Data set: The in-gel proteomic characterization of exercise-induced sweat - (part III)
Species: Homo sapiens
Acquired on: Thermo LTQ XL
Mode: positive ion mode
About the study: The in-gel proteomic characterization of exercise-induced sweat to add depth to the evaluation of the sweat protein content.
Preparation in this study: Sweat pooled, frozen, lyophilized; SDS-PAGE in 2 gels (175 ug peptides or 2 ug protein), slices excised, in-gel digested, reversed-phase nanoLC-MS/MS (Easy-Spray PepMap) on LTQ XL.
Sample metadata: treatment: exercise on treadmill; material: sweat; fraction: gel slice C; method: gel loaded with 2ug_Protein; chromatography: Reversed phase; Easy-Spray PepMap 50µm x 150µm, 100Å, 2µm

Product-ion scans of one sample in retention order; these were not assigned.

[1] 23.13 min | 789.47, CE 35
s >25%: 771.53, 643.43, 625.33, 577.48, 542.47, 429.11, 361.24
m 5-25%: 779.92, 770.76, 754.47, 753.39, 745.56, 607.46, 598.41, 580.23, 559.48, 544.23, 541.52, 530.28, 526.31, 524.29, 514.34, 512.23, 508.50, 497.19, 494.18, 476.31, 443.28, 431.18, 425.10, 413.15, 411.27, 395.22, 330.08, 312.09, 248.19

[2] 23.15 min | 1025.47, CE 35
s >25%: 1008.56, 1007.60, 893.43, 875.40, 822.48, 813.30, 804.45
m 5-25%: 1006.67, 990.47, 989.61, 980.70, 865.49, 857.42, 848.40, 802.39, 796.39, 794.40, 780.45, 776.36, 762.62, 751.42, 735.40, 733.30, 730.49, 723.22, 712.37, 681.47, 663.41, 592.37, 591.46, 573.40, 536.40, 435.32
w <5%: 795.46, 750.73, 610.41

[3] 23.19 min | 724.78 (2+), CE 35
s >25%: 1055.52, 869.51, 764.30, 738.31, 707.06, 702.19, 693.22, 667.35, 609.87, 562.11, 552.27, 538.29
m 5-25%: 1302.59, 1218.46, 1170.53, 998.49, 897.27, 879.48, 868.83, 782.45, 711.26, 706.28, 702.99, 697.62, 694.16, 680.17, 585.96, 585.21, 580.27, 539.35, 513.26, 443.02, 433.16, 392.17, 350.21, 321.17

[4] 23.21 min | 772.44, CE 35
s >25%: 529.19, 501.25, 484.18, 416.08, 371.12, 367.15, 303.01
m 5-25%: 755.48, 754.57, 753.59, 740.92, 727.59, 681.60, 630.39, 626.40, 483.54, 458.12, 441.16, 438.13, 413.09, 395.15, 393.35, 388.25, 387.27, 386.30, 369.19, 357.25, 345.17, 325.08, 280.28, 274.20, 244.14
w <5%: 512.24, 392.68, 324.37, 226.06

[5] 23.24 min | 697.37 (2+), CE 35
s >25%: 1178.70, 1107.69, 1101.54, 978.68, 735.48, 688.82, 679.77, 678.63, 675.46, 589.87, 489.47
m 5-25%: 1179.80, 1108.70, 1102.60, 1090.63, 1084.50, 979.69, 961.68, 926.84, 926.05, 905.54, 888.45, 887.59, 864.64, 670.98, 662.27, 659.28, 652.22, 646.98, 590.50, 588.55, 524.40, 486.52, 287.23, 275.27, 215.99

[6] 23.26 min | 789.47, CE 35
s >25%: 771.51, 643.31, 625.26, 577.42, 542.43, 429.12, 361.22
m 5-25%: 780.06, 770.87, 753.51, 745.49, 607.50, 580.32, 559.34, 544.39, 541.49, 530.22, 526.27, 524.15, 514.34, 512.28, 508.17, 497.25, 496.30, 494.10, 485.30, 476.35, 443.20, 431.22, 425.23, 413.22, 411.03, 395.05, 383.20, 330.12, 312.10

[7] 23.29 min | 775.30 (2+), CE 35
s >25%: 1033.46, 918.50, 904.45, 459.91, 446.03, 374.98
m 5-25%: 1403.48, 1104.63, 1090.47, 1019.49, 995.32, 919.52, 905.58, 765.54, 757.33, 756.27, 752.95, 743.60, 684.43, 588.52, 555.39, 531.37, 530.48, 517.02, 503.37, 452.93, 418.10, 389.10, 304.09, 284.08
w <5%: 1332.61, 821.54, 752.21, 744.48, 486.24, 416.17

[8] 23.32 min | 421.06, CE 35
s >25%: 404.03, 210.01
m 5-25%: 402.98

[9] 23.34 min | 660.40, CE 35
s >25%: 643.51, 642.58, 616.46
m 5-25%: 641.95, 625.39, 599.39, 598.38, 581.29, 468.13, 450.30, 443.21, 372.33
w <5%: 626.48, 624.43, 607.47, 572.47, 559.40, 486.24, 460.36, 425.36, 423.34, 379.14, 373.31, 355.24, 354.22, 337.20, 288.33, 271.10

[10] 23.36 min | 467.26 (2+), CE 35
s >25%: 660.51, 458.31, 449.96, 412.79
m 5-25%: 661.64, 559.39, 460.34, 449.17, 447.07, 431.07, 410.84, 389.31, 375.15, 321.69, 274.16, 257.01
w <5%: 820.55, 642.55, 527.21, 456.28, 451.06, 448.42, 442.34, 432.03, 415.94, 288.16, 284.15

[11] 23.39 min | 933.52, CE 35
s >25%: 916.70, 915.67, 889.59, 842.55, 722.13
m 5-25%: 914.97, 899.73, 898.54, 897.70, 891.59, 888.87, 871.67, 824.59, 798.61, 741.34, 723.34, 660.61, 643.44, 642.47, 632.52, 628.50, 610.35, 559.45, 537.50, 519.18, 511.11, 456.31, 450.13, 443.40
w <5%: 902.51, 872.68, 724.16, 706.26, 460.28, 357.17, 343.09

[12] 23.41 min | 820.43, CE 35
s >25%: 803.49, 802.55, 776.53
m 5-25%: 801.73, 785.59, 784.73, 775.80, 759.46, 758.46, 729.57, 711.49, 628.42, 610.35, 589.38, 577.37, 443.29, 361.15, 343.10
w <5%: 783.88, 778.40, 712.48, 660.41, 642.55, 588.36, 559.45, 542.37, 539.18, 537.40, 519.29, 515.32, 497.12, 460.41, 432.25, 406.24, 389.16, 372.17

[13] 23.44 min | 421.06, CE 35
s >25%: 404.04, 209.98
m 5-25%: 402.96
w <5%: 178.10

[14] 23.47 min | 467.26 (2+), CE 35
s >25%: 660.51, 460.28, 458.25, 450.07, 449.05, 412.76, 321.75, 274.05
m 5-25%: 661.56, 642.38, 559.37, 456.13, 447.02, 430.94, 410.81, 389.30, 375.13, 257.05
w <5%: 820.69, 620.50, 527.10, 451.16, 442.39, 432.10, 420.73, 416.03, 401.80, 395.01, 358.08, 357.10, 312.91, 289.96, 284.25, 246.16

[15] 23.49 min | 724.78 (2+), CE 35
s >25%: 1055.49, 869.39, 764.16, 738.39, 707.38, 706.66, 693.18, 667.38, 609.78, 585.63, 562.14, 552.34, 538.21
m 5-25%: 1218.49, 1170.64, 1169.78, 998.40, 897.27, 855.41, 705.82, 702.61, 701.70, 675.29, 653.39, 610.83, 578.21, 576.16, 547.27, 539.27, 528.25, 513.15, 443.02, 433.10, 392.44, 378.20, 350.13

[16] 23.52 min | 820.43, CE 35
s >25%: 803.49, 802.53, 776.56
m 5-25%: 801.62, 785.47, 784.26, 775.93, 759.50, 758.50, 729.64, 711.39, 642.50, 610.31, 589.43, 577.38, 515.19, 361.15, 343.12
w <5%: 774.70, 767.69, 766.57, 741.47, 712.56, 660.46, 628.51, 627.87, 583.48, 559.39, 539.05, 519.31, 497.11, 460.30, 443.27, 425.40, 424.27, 406.21

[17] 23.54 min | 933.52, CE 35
s >25%: 916.54, 915.57, 889.57, 842.65, 722.10
m 5-25%: 914.67, 905.60, 902.57, 898.51, 897.73, 888.57, 871.62, 824.64, 798.59, 741.58, 723.35, 706.25, 660.60, 652.23, 632.22, 537.31, 511.03, 456.26, 443.54, 425.31, 357.22
w <5%: 887.57, 842.00, 759.41, 724.11, 650.44, 642.53, 628.51, 519.23, 446.14, 436.27

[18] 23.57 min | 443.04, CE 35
s >25%: 426.10, 265.98, 265.03, 200.02
m 5-25%: 425.30, 336.02, 323.04, 231.98, 155.95
w <5%: 433.55, 424.25, 384.17, 333.92, 308.07, 234.11, 178.07

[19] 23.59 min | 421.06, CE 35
s >25%: 404.05, 209.94
m 5-25%: 403.18

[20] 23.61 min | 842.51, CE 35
s >25%: 824.66, 798.61, 553.36, 535.36, 436.16
m 5-25%: 825.61, 824.01, 812.51, 807.63, 806.57, 800.55, 780.67, 672.51, 654.46, 571.46, 508.29, 482.26, 472.39, 454.18, 422.18, 385.30, 368.25, 353.15, 320.21, 306.04, 282.06, 272.10, 255.18, 254.08
w <5%: 534.76, 525.36, 507.32, 440.22, 365.12, 323.15, 265.09

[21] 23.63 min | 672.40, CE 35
s >25%: 654.43, 628.43, 255.07
m 5-25%: 655.47, 642.44, 637.44, 593.43, 472.39, 385.26, 272.15, 270.06, 212.08
w <5%: 638.49, 636.42, 630.40, 619.46, 611.59, 610.58, 571.44, 455.38, 454.34, 383.19, 368.28, 355.05, 288.10

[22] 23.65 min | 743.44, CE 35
s >25%: 725.49, 699.47
m 5-25%: 726.55, 713.47, 707.42, 681.54, 664.46, 571.49, 472.40, 454.23, 436.10, 385.38, 337.03, 320.13, 272.10, 255.17
w <5%: 708.43, 701.47, 654.53, 444.24, 426.19, 409.29, 408.14, 368.23, 359.11, 355.08, 341.25, 326.24, 323.16, 254.31

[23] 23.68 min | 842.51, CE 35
s >25%: 824.64, 798.56, 535.19, 436.19
m 5-25%: 825.57, 812.61, 807.56, 806.53, 780.48, 672.63, 571.46, 553.33, 472.25, 454.26, 422.13, 385.26, 368.30, 353.07, 306.19, 282.19, 272.25, 255.22, 254.11
w <5%: 800.55, 654.46, 525.34, 508.38, 507.62, 482.38, 440.31, 409.38, 365.09, 337.24, 323.15, 322.32, 320.14

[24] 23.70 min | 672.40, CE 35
s >25%: 654.48, 628.44, 255.10
m 5-25%: 655.49, 642.44, 637.47, 610.39, 472.33, 272.18, 270.09
w <5%: 638.54, 636.32, 630.42, 619.38, 611.44, 593.47, 571.56, 455.31, 454.30, 385.42, 383.11, 368.39, 355.25, 288.19, 212.12

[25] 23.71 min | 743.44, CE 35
s >25%: 725.52, 699.57
m 5-25%: 726.53, 713.42, 681.39, 664.52, 472.43, 454.27, 436.11, 385.25, 337.08, 320.19, 272.17, 255.12
w <5%: 708.46, 707.55, 701.40, 654.45, 571.38, 426.25, 409.23, 408.24, 368.27, 359.13, 355.22, 341.16, 326.20, 323.29, 254.09

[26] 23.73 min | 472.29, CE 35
s >25%: 272.16, 255.16
m 5-25%: 455.31, 454.30, 442.27, 280.16, 254.30, 212.12, 175.04, 158.16, 139.99
w <5%: 437.31, 436.33, 393.23, 385.39, 230.08, 157.21

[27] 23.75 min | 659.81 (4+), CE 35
s >25%: 794.18, 651.31, 637.42
m 5-25%: 1013.16, 1012.40, 1004.71, 1003.98, 940.62, 788.66, 718.77, 710.49, 707.64, 675.41, 670.03, 647.14, 643.41, 603.57, 598.97, 596.45, 595.71, 560.60, 535.09, 298.84
w <5%: 956.37, 955.57, 793.55, 787.98, 777.99, 776.25, 711.48, 669.39, 616.44, 597.50, 591.49, 585.62, 499.43

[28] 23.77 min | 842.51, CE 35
s >25%: 824.65, 798.48, 535.27, 436.17
m 5-25%: 825.60, 823.99, 812.60, 806.66, 800.46, 780.54, 672.45, 571.48, 553.31, 508.31, 472.36, 454.25, 422.22, 385.33, 368.24, 353.10, 323.18, 320.28, 282.11, 272.18, 255.18, 254.16
w <5%: 807.59, 654.58, 507.29, 482.35, 440.27, 354.24, 337.12, 322.28, 306.20, 265.16

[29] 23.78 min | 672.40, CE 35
s >25%: 654.45, 628.47, 255.13
m 5-25%: 655.45, 642.47, 637.45, 593.43, 472.30, 385.26, 272.25, 270.06, 212.11
w <5%: 638.52, 636.32, 630.45, 619.46, 611.46, 610.52, 571.41, 455.33, 454.29, 383.20, 368.40, 355.01, 288.10, 254.41

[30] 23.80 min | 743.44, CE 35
s >25%: 725.52, 699.50
m 5-25%: 726.51, 713.50, 707.48, 681.46, 664.46, 571.45, 472.39, 454.21, 436.16, 385.32, 337.08, 320.25, 272.15, 255.17
w <5%: 708.48, 701.46, 654.57, 444.29, 427.17, 426.22, 409.28, 408.42, 368.36, 359.21, 355.15, 341.23, 326.17, 323.21, 254.11

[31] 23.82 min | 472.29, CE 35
s >25%: 272.13, 255.14
m 5-25%: 455.23, 454.31, 442.35, 280.20, 254.30, 212.05, 175.05, 158.14, 140.10
w <5%: 437.36, 436.40, 393.22, 385.22, 324.28, 230.19, 157.33

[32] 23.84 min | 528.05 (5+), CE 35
s >25%: 681.29, 675.57, 674.94, 669.88, 669.23, 655.95, 595.95, 559.61, 517.89, 298.77
m 5-25%: 746.16, 745.54, 740.15, 660.20, 655.30, 651.56, 643.36, 637.25, 595.28, 591.68, 587.94, 587.17, 583.84, 583.13, 579.45, 555.32, 510.19, 507.02, 502.54, 499.43, 476.91, 473.43, 470.09, 385.24, 290.13, 272.35

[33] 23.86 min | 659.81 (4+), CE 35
s >25%: 794.32, 793.71, 651.26, 637.47
m 5-25%: 1013.20, 1012.40, 1004.74, 1003.92, 955.46, 940.47, 788.53, 783.58, 776.24, 740.43, 724.16, 718.86, 710.47, 707.48, 675.43, 669.79, 647.19, 643.50, 642.58, 616.52, 603.60, 599.35, 598.67, 596.51, 595.86, 591.50, 587.13, 585.66, 560.58, 534.85, 499.47, 298.70

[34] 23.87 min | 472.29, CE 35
s >25%: 272.15, 255.13
m 5-25%: 455.22, 454.26, 442.34, 280.14, 254.38, 212.09, 175.13, 158.06, 140.04
w <5%: 437.33, 436.33, 393.29, 385.28, 324.23, 230.17, 195.06, 157.15

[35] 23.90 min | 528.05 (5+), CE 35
s >25%: 675.41, 669.81, 655.92, 595.95, 517.91, 298.67
m 5-25%: 745.93, 740.08, 681.21, 680.09, 674.52, 660.17, 651.62, 637.85, 637.15, 595.07, 591.72, 587.91, 587.05, 585.62, 583.73, 579.34, 559.62, 555.31, 550.95, 510.30, 506.82, 502.41, 499.36, 476.72, 473.66, 473.05, 385.27, 299.37, 290.13, 272.20

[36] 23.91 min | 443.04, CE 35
s >25%: 426.08, 265.97, 264.98, 200.04
m 5-25%: 434.02, 433.04, 425.26, 424.37, 336.15, 322.98, 232.01, 156.04
w <5%: 411.90, 384.14, 334.09, 310.05, 308.00, 234.11, 177.97

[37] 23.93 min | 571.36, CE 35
s >25%: 554.43, 553.38, 272.20, 255.12
m 5-25%: 561.59, 541.46, 535.21, 454.28, 385.24, 368.29, 354.17, 254.40, 212.17, 175.03
w <5%: 562.56, 537.33, 536.34, 525.49, 506.43, 472.26, 437.37, 351.24, 350.42, 325.27, 296.18, 271.22

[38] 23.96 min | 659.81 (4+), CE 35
s >25%: 794.13, 651.32, 637.47
m 5-25%: 1012.82, 1004.66, 1003.89, 955.40, 940.54, 798.89, 797.69, 793.31, 788.33, 777.96, 776.24, 710.47, 675.61, 669.94, 650.70, 647.06, 643.46, 642.41, 616.49, 603.81, 599.06, 597.47, 596.24, 560.61, 535.04, 298.85
w <5%: 956.26, 718.75, 711.51, 708.08, 674.85, 591.58, 585.45

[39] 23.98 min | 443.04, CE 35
s >25%: 426.08, 266.01, 265.12, 199.99
m 5-25%: 434.05, 425.32, 336.04, 323.11, 231.99, 155.94
w <5%: 433.07, 424.12, 412.38, 384.10, 334.01, 310.09, 234.03, 178.02

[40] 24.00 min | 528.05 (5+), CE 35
s >25%: 675.38, 669.67, 655.94, 595.93, 555.32, 517.93, 298.84
m 5-25%: 745.91, 739.97, 681.38, 680.15, 674.78, 674.15, 663.91, 660.45, 655.08, 651.46, 643.36, 637.11, 594.96, 591.59, 587.79, 586.92, 583.57, 579.57, 559.59, 510.36, 506.68, 502.50, 499.44, 477.05, 476.36, 473.35, 385.33, 290.17, 272.18
